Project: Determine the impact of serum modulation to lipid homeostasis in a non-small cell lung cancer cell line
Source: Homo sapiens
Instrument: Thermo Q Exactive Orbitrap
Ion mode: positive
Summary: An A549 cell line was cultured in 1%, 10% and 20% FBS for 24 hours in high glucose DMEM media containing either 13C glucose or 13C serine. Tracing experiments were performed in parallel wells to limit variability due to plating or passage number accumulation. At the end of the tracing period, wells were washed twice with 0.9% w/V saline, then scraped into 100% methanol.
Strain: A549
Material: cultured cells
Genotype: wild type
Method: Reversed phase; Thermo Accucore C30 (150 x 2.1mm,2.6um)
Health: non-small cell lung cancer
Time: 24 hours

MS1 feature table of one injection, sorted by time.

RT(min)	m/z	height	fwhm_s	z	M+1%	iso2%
18.46	1175.442	1.6e5	5	-	-	-
18.46	220.056	1.2e5	5	-	-	-
18.46	1165.910	3.9e5	7	1	87	80
18.46	1170.888	2.9e5	5	-	-	-
18.46	1158.383	2.7e5	6	2	76	-
18.46	799.128	2.3e5	6	-	-	-
18.46	732.578	2.2e5	5	-	-	-
18.47	570.571	4.2e5	5	-	-	-
18.47	1160.394	2.2e5	5	1	115	-
18.47	715.535	1.9e5	5	-	-	-
18.48	1172.433	2.1e5	3	-	-	-
18.48	1173.394	1.5e5	3	-	-	-
18.49	793.109	3.1e5	7	-	-	-
18.49	1170.424	2.3e5	7	-	-	-
18.49	1178.415	2.2e5	3	-	-	-
18.49	829.630	1.6e5	7	-	-	-
18.49	956.847	1.3e5	7	-	-	-
18.50	824.633	3.8e5	7	-	-	-
18.50	818.601	3.1e5	2	-	-	-
18.50	815.596	3.1e5	4	-	-	-
18.50	537.164	2.3e5	6	-	-	-
18.50	850.552	1.9e5	6	-	-	-
18.50	714.532	1.6e5	4	-	-	-
18.51	492.440	6.4e5	8	1	31	-
18.51	821.622	6.2e5	11	1	72	104
18.51	824.554	4.6e5	7	1	56	-
18.51	521.438	4.0e5	11	-	-	-
18.51	786.086	3.0e5	6	-	-	-
18.51	825.729	2.0e5	5	-	-	-
18.51	200.314	1.4e5	5	-	-	-
18.51	202.257	1.3e5	5	-	-	-
18.52	823.721	6.8e5	10	-	-	-
18.52	741.553	6.6e5	6	-	-	-
18.52	825.636	6.4e5	5	-	-	-
18.52	807.603	4.6e5	5	1	54	69
18.52	806.602	3.6e5	10	-	-	-
18.52	593.559	2.8e5	8	-	-	-
18.52	850.661	2.7e5	18	-	-	-
18.52	848.629	2.5e5	9	-	-	-
18.52	828.568	2.4e5	6	-	-	-
